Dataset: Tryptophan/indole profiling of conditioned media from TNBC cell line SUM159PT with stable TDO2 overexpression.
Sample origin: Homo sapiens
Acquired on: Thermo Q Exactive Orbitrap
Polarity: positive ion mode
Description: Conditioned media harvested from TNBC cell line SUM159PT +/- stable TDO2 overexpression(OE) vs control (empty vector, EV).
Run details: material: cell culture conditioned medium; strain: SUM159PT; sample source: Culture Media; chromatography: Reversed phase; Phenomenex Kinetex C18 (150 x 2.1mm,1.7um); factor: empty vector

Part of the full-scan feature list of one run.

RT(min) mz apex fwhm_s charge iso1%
1.38 82.022 3.1e4 13 - -
1.38 197.992 3.0e4 14 - -
1.38 173.117 2.5e4 22 - -
1.38 98.955 2.3e4 36 - -
1.38 129.091 1.9e4 39 - -
1.39 121.078 2.0e5 2 1 10
1.39 119.073 1.0e5 2 - -
1.39 111.541 6.5e4 4 - -
1.39 79.054 5.9e4 2 - -
1.39 91.542 4.5e4 5 - -
1.39 174.022 3.1e4 2 - -
1.39 241.216 2.6e4 36 - -
1.39 150.027 2.0e4 35 - -
1.39 121.971 2.0e4 23 - -
1.39 194.096 2.0e4 36 - -
1.39 135.945 1.9e4 3 - -
1.39 188.068 4.2e5 2 - -
1.39 167.083 3.5e5 2 - -
1.39 144.081 2.7e5 2 1 10
1.39 107.049 1.9e5 2 - -
1.39 192.065 1.8e5 2 - -
1.39 93.070 1.6e5 2 - -
1.39 190.086 1.4e5 2 - -
1.39 77.038 1.2e5 2 - -
1.39 210.050 1.1e5 2 - -
1.39 121.065 8.0e4 2 - -
1.39 149.953 7.7e4 26 - -
1.39 148.075 6.2e4 2 - -
1.39 153.055 4.6e4 28 - -
1.39 170.985 4.3e4 4 - -
1.39 104.062 4.1e4 2 - -
1.39 74.023 3.7e4 1 - -
1.39 219.047 2.6e4 10 - -
1.39 149.966 2.5e4 7 - -
1.39 96.044 2.3e4 39 - -
1.39 89.008 2.1e4 2 - -
1.39 578.924 2.0e4 16 - -
1.39 159.962 2.0e4 9 - -
1.39 197.153 1.8e4 38 - -
1.39 242.982 1.5e4 12 - -
1.40 81.520 5.3e5 5 - -
1.40 125.986 5.2e5 42 - -
1.40 209.092 4.9e5 2 1 15
1.40 199.988 4.1e5 48 - -
1.40 171.149 2.9e5 56 1 10
1.40 171.993 2.9e5 31 - -
1.40 137.987 2.8e5 12 - -
1.40 190.993 2.6e5 39 - -
1.40 279.158 1.9e5 63 1 23
1.40 143.997 1.8e5 42 - -
1.40 138.986 1.6e5 22 - -
1.40 139.050 1.4e5 4 - -
1.40 130.966 1.4e5 26 - -
1.40 167.977 1.4e5 43 - -
1.40 173.030 1.3e5 36 - -
1.40 176.013 1.3e5 35 - -
1.40 136.076 1.2e5 4 - -
1.40 250.038 1.1e5 2 - -
1.40 141.979 1.1e5 12 - -
1.40 150.014 9.7e4 46 - -
1.40 140.982 9.4e4 43 - -
1.40 77.999 8.3e4 34 - -
1.40 180.989 7.5e4 6 - -
1.40 95.049 7.4e4 2 - -
1.40 606.919 6.7e4 26 - -
1.40 116.966 6.0e4 30 - -
1.40 266.011 5.7e4 2 - -
1.40 116.002 5.7e4 21 - -
1.40 114.964 4.6e4 31 - -
1.40 82.014 4.5e4 17 - -
1.40 124.041 4.5e4 2 - -
1.40 110.009 4.1e4 12 - -
1.40 155.990 3.9e4 4 - -
1.40 207.985 3.8e4 30 - -
1.40 146.060 3.7e4 1 - -
1.40 236.938 3.7e4 11 - -
1.40 151.950 3.6e4 40 - -
1.40 102.066 3.4e4 7 - -
1.40 217.959 3.3e4 18 - -
1.40 199.169 3.0e4 18 - -
1.40 157.086 2.7e4 25 - -
1.40 235.169 2.7e4 8 - -
1.40 163.998 2.6e4 36 - -
1.40 153.948 2.5e4 26 - -
1.40 135.117 2.5e4 6 - -
1.40 208.190 2.4e4 19 - -
1.40 228.232 2.3e4 24 - -
1.40 90.091 2.1e4 33 - -
1.40 269.283 2.0e4 27 - -
1.40 112.519 2.0e4 8 - -
1.40 125.107 1.9e4 10 - -
1.40 137.132 1.9e4 26 - -
1.40 141.006 1.9e4 7 - -
1.40 200.996 1.7e4 4 - -
1.40 145.097 1.5e4 7 - -
1.40 133.101 1.5e4 2 - -
1.41 130.008 4.7e5 40 - -
1.41 186.956 2.5e5 45 - -
1.41 148.018 2.3e5 44 - -
1.41 102.013 1.8e5 20 - -
1.41 210.127 1.2e5 69 - -
1.41 122.019 6.9e4 43 - -
1.41 84.960 5.4e4 17 - -
1.41 324.216 4.0e4 4 - -
1.41 210.024 3.5e4 35 - -
1.41 164.995 3.4e4 15 - -
1.41 167.963 2.8e4 32 - -
1.41 227.200 2.5e4 39 - -
1.41 199.133 2.5e4 24 - -
1.41 71.029 2.3e4 36 - -
1.42 98.515 1.8e4 5 - -
1.42 246.144 5.2e5 2 1 10
1.42 316.096 3.5e4 2 - -
1.42 229.118 3.2e4 2 - -
1.42 79.519 2.2e4 14 - -
1.42 230.982 1.7e4 13 - -
1.42 201.008 1.6e4 10 - -
1.42 238.129 1.3e4 8 - -
1.43 139.050 1.2e5 6 - -
1.43 141.051 5.3e4 34 - -
1.43 156.966 4.1e4 40 - -
1.43 198.001 3.7e4 33 - -
1.43 204.967 2.3e4 36 - -
1.43 153.998 2.1e4 36 - -
1.43 123.117 1.8e4 36 - -
1.43 97.028 1.7e4 8 - -
1.43 189.959 1.7e4 13 - -
1.43 137.082 1.6e4 3 - -
1.43 269.210 1.6e4 28 - -
1.43 273.146 1.6e4 2 - -
1.43 184.961 1.5e4 13 - -
1.43 110.016 1.5e4 8 - -
1.43 347.012 1.5e4 3 - -
1.43 204.025 1.3e4 6 - -
1.43 250.147 1.3e4 14 - -
1.44 261.053 4.6e4 4 - -
1.44 124.041 3.0e4 7 - -
1.44 142.098 2.5e4 6 - -
1.44 321.987 1.9e4 25 - -
1.44 122.071 1.9e4 14 - -
1.44 171.959 1.7e4 14 - -
1.44 86.079 1.6e4 11 - -
1.44 128.082 1.6e4 8 - -
1.44 187.133 1.4e4 3 - -
1.45 119.014 1.5e4 3 - -
1.45 267.097 2.5e5 2 1 9
1.45 120.044 6.9e4 2 - -
1.45 237.087 6.6e4 2 - -
1.45 365.883 1.4e4 13 - -
1.45 137.060 1.3e4 13 - -
1.46 301.473 3.6e4 27 - -
1.46 116.082 1.7e4 11 - -
1.46 90.523 1.6e4 12 - -
1.46 146.961 1.6e4 13 - -
1.47 130.533 1.8e4 11 - -
1.47 125.964 1.6e4 12 - -
1.47 83.022 1.4e4 13 - -
1.47 121.966 1.3e4 3 - -
1.47 197.117 1.2e4 3 - -
1.47 122.547 5.4e5 6 - -
1.47 123.049 5.0e4 5 - -
1.47 114.558 4.0e4 10 - -
1.47 257.041 2.1e4 2 - -
1.47 142.939 1.7e4 12 - -
1.48 221.092 1.1e5 3 - -
1.48 200.145 5.4e4 2 - -
1.48 91.524 2.3e4 11 - -
1.48 101.079 1.7e4 2 - -
1.48 113.096 1.6e4 4 - -
1.48 130.097 1.5e4 6 - -
1.48 201.148 1.5e4 2 - -
1.48 110.023 1.5e4 7 - -
1.48 121.072 1.3e4 10 - -
1.48 98.515 1.3e4 5 - -
1.50 194.048 2.7e4 2 - -
1.50 83.049 1.2e4 6 - -
1.51 165.031 1.2e5 2 - -
1.51 295.128 5.4e4 2 - -
1.51 80.948 2.1e4 14 - -
1.51 182.057 2.1e4 2 - -
1.52 449.169 2.2e4 2 - -
1.52 110.071 1.1e4 3 - -
1.52 95.545 1.0e4 3 - -
1.52 110.522 1.3e5 3 - -
1.52 311.123 3.3e4 3 - -
1.52 99.092 1.5e4 6 - -
1.52 130.065 1.4e4 3 - -
1.52 75.063 1.3e4 5 - -
1.52 102.037 1.3e4 3 - -
1.52 88.525 1.2e4 4 - -
1.53 233.149 2.6e5 3 1 10
1.53 189.123 1.9e5 3 - -
1.53 330.165 5.7e4 3 - -
1.53 143.118 2.8e4 3 - -
1.53 241.115 2.6e4 2 - -
1.53 90.529 1.3e4 5 - -
1.53 118.090 1.2e4 3 - -
1.54 112.062 3.5e4 14 - -
1.54 172.097 1.3e4 4 - -
1.54 124.059 1.3e4 12 - -
1.54 131.070 1.1e4 6 - -
1.54 101.035 1.1e4 5 - -
1.54 251.077 1.4e5 2 - -
1.54 273.059 4.1e4 2 - -
1.54 159.965 1.4e4 7 - -
1.55 137.046 1.6e5 2 - -
1.55 176.972 1.1e5 40 - -
1.55 148.977 1.1e5 52 - -
1.55 227.982 8.8e4 50 - -
1.55 124.041 2.6e4 8 - -
1.55 138.066 1.6e4 13 - -
1.55 179.143 1.1e4 4 - -
1.56 252.174 1.5e4 14 - -
1.57 100.076 5.0e5 3 1 4
1.57 246.144 1.5e5 2 - -
1.57 308.069 4.6e4 3 - -
1.57 102.030 2.1e4 12 - -
1.57 141.066 1.1e4 8 - -
1.58 150.128 1.4e4 3 - -
1.58 107.085 1.0e4 2 - -
1.60 261.144 8.2e4 3 - -
1.60 243.133 3.9e4 2 - -
1.60 316.150 2.0e4 2 - -
1.61 247.128 2.0e5 2 1 10
1.61 110.522 9.4e4 2 - -
1.61 234.079 8.9e4 2 - -
1.61 115.039 3.0e4 21 - -
1.61 215.016 1.7e4 6 - -
1.61 187.133 1.5e4 9 - -
1.61 143.034 1.3e4 6 - -
1.61 271.226 1.2e4 3 - -
1.62 139.050 2.1e5 9 1 6
1.62 260.160 4.4e4 2 - -
1.62 224.128 3.4e4 12 - -
1.62 121.040 9.4e4 3 - -
1.62 158.081 4.6e4 5 - -
1.62 103.131 4.5e4 15 - -
1.62 129.052 2.7e4 4 - -
1.62 405.009 1.5e4 8 - -
1.62 152.047 1.5e4 8 - -
1.62 223.169 1.3e4 12 - -
1.62 242.982 1.3e4 6 - -
1.62 126.955 1.3e4 8 - -
1.62 101.011 1.3e4 4 - -
1.62 144.138 1.1e4 10 - -
1.63 266.966 1.4e5 37 - -
1.63 182.081 1.3e5 2 - -
1.63 118.967 2.8e4 5 - -
1.63 143.081 2.2e4 39 - -
1.63 137.096 1.7e4 34 - -
1.63 125.082 1.5e4 6 - -
1.63 110.060 1.5e4 2 - -
1.63 89.008 1.5e4 5 - -
1.64 194.117 3.5e5 2 - -
1.64 172.157 2.2e5 1 - -
1.64 116.972 5.7e4 6 - -
1.64 179.165 2.4e4 2 - -
1.64 227.102 2.6e5 2 - -
1.64 240.180 1.8e5 3 - -
1.64 281.149 7.1e4 1 - -
1.65 196.448 4.2e5 1 - -
1.65 202.107 2.9e5 1 - -
1.65 231.084 2.3e5 2 - -
1.65 86.096 2.1e5 3 - -
1.65 206.139 2.0e5 1 - -
1.65 173.078 1.9e5 2 - -
1.65 151.096 1.7e5 2 - -
1.65 184.097 1.2e5 1 - -
1.65 209.102 7.1e4 2 - -
1.65 129.102 4.2e4 3 - -
1.65 116.962 3.5e4 6 - -
1.66 340.169 5.9e5 1 - -
1.66 203.139 1.9e5 2 - -
1.66 143.118 1.7e5 1 - -
1.66 98.014 1.4e5 52 - -
1.66 108.517 1.3e5 7 - -
1.66 126.972 1.2e5 15 - -
1.66 122.096 8.1e4 2 - -
1.66 208.133 5.4e4 3 - -
1.66 109.515 5.3e4 5 - -
1.66 254.160 3.7e4 2 - -
1.66 135.970 3.0e4 5 - -
1.66 118.122 2.4e4 4 - -
1.66 122.060 2.2e4 16 - -
1.66 100.112 1.4e5 1 - -
1.66 133.975 6.8e4 7 - -
1.66 161.970 3.1e4 6 - -
1.67 120.081 5.4e5 2 1 7
1.67 243.134 5.1e5 1 - -
1.67 100.510 4.0e5 8 - -
1.67 153.139 1.9e5 1 - -
1.67 209.092 1.2e5 1 - -
1.67 219.134 1.2e5 1 - -
1.67 211.131 9.4e4 2 - -
1.67 229.629 8.4e4 1 - -
1.67 101.509 6.7e4 6 - -
1.67 101.011 2.9e4 3 - -
1.67 128.107 2.6e4 28 - -
1.67 228.007 2.3e4 3 - -
1.67 287.160 5.7e5 1 2 27
1.67 130.050 4.0e5 1 - -
1.67 284.206 3.6e5 2 - -
1.67 443.150 3.1e5 1 - -
1.67 280.129 3.1e5 1 - -
1.67 148.060 3.1e5 1 - -
1.67 136.062 2.3e5 2 - -
1.67 152.128 7.3e4 3 - -
1.68 261.131 5.6e5 1 - -
1.68 358.269 3.9e5 1 - -
1.68 267.133 2.6e5 1 - -
1.68 243.084 2.2e5 1 - -
1.68 253.128 2.0e5 1 - -
1.68 275.109 1.8e5 1 - -
1.68 110.522 1.6e5 2 - -
1.68 270.154 1.2e5 1 - -
1.68 237.123 1.1e5 1 - -
1.68 176.074 9.0e4 1 - -
1.68 124.039 3.8e4 4 - -
1.68 138.055 2.8e4 27 - -
1.69 292.129 4.9e5 1 - -
1.69 236.180 4.7e5 1 - -
1.69 295.128 4.2e5 1 1 17
1.69 203.091 3.8e5 2 - -
1.69 170.060 3.2e5 1 - -
1.69 305.157 3.0e5 1 - -
1.69 143.072 1.7e5 2 - -
1.69 295.165 1.3e5 1 - -
1.69 101.060 1.1e5 5 - -
1.69 241.104 5.6e4 1 - -
1.69 158.154 4.1e4 40 - -
1.69 320.124 4.5e5 1 - -
1.69 197.128 2.9e5 2 - -
1.69 314.180 2.5e5 1 - -
1.69 225.109 1.5e5 2 - -
1.69 129.054 1.0e5 1 - -
1.69 259.165 6.6e4 2 - -
1.69 137.081 5.5e4 2 - -
1.69 140.951 3.3e4 5 - -
1.70 327.201 4.2e5 1 - -
1.70 112.519 2.0e5 2 - -
1.70 265.154 2.0e5 1 - -
1.70 158.096 1.9e5 1 - -
1.70 349.183 1.1e5 1 - -
1.70 136.112 1.0e5 4 - -
1.70 201.110 8.5e4 2 - -
1.70 184.985 5.7e5 11 - -
1.70 123.040 4.5e5 10 1 15
1.70 371.227 3.3e5 1 - -
1.70 167.998 2.4e5 10 - -
1.70 117.959 2.3e5 10 - -
1.70 155.154 2.0e5 2 - -
1.70 190.979 1.8e5 10 - -
1.70 88.076 1.7e5 72 - -
1.70 246.189 1.6e5 2 - -
1.70 167.106 1.4e5 3 - -
1.70 89.059 1.4e5 3 - -
1.70 143.107 1.3e5 2 - -
1.70 169.977 1.2e5 24 - -
1.70 115.075 9.9e4 7 - -
1.70 113.060 9.9e4 4 - -
1.70 140.996 7.4e4 5 - -
1.70 156.102 7.2e4 3 - -
1.70 180.159 4.9e4 4 - -
1.71 265.131 4.5e5 2 - -
1.71 459.351 4.1e5 1 - -
1.71 174.091 3.3e5 1 - -
1.71 183.078 2.9e5 1 - -
1.71 82.065 2.0e5 7 - -
1.71 199.029 1.8e5 8 - -
1.71 190.050 1.7e5 2 - -
1.71 171.034 1.6e5 8 - -
1.71 195.993 1.6e5 10 - -
1.71 202.043 1.4e5 1 - -
1.71 160.983 1.3e5 9 - -
1.71 192.976 1.2e5 8 - -
1.71 174.957 1.1e5 6 - -
1.71 315.227 9.2e4 1 - -
1.71 194.975 9.0e4 8 - -
1.71 125.096 8.5e4 9 - -
1.71 112.967 7.7e4 10 - -
1.71 139.075 7.3e4 6 - -
1.71 89.008 7.1e4 3 - -
1.71 83.049 6.7e4 1 - -
1.71 150.996 6.4e4 8 - -
1.71 121.023 5.6e4 3 - -
1.71 102.532 5.1e4 10 - -
1.71 279.170 5.7e5 1 - -
1.71 80.049 4.9e5 7 - -
1.71 217.107 4.3e5 2 - -
1.71 287.080 1.9e5 2 - -
1.71 99.080 1.7e5 2 - -
1.71 247.111 1.4e5 1 - -
1.71 223.153 1.0e5 2 - -
1.71 267.180 7.9e4 1 - -
1.71 144.065 7.3e4 3 - -
1.71 79.042 6.5e4 6 - -
1.71 108.023 5.7e4 9 - -
1.71 98.060 4.8e4 31 - -
1.72 564.358 3.7e5 1 - -
1.72 110.522 2.9e5 2 - -
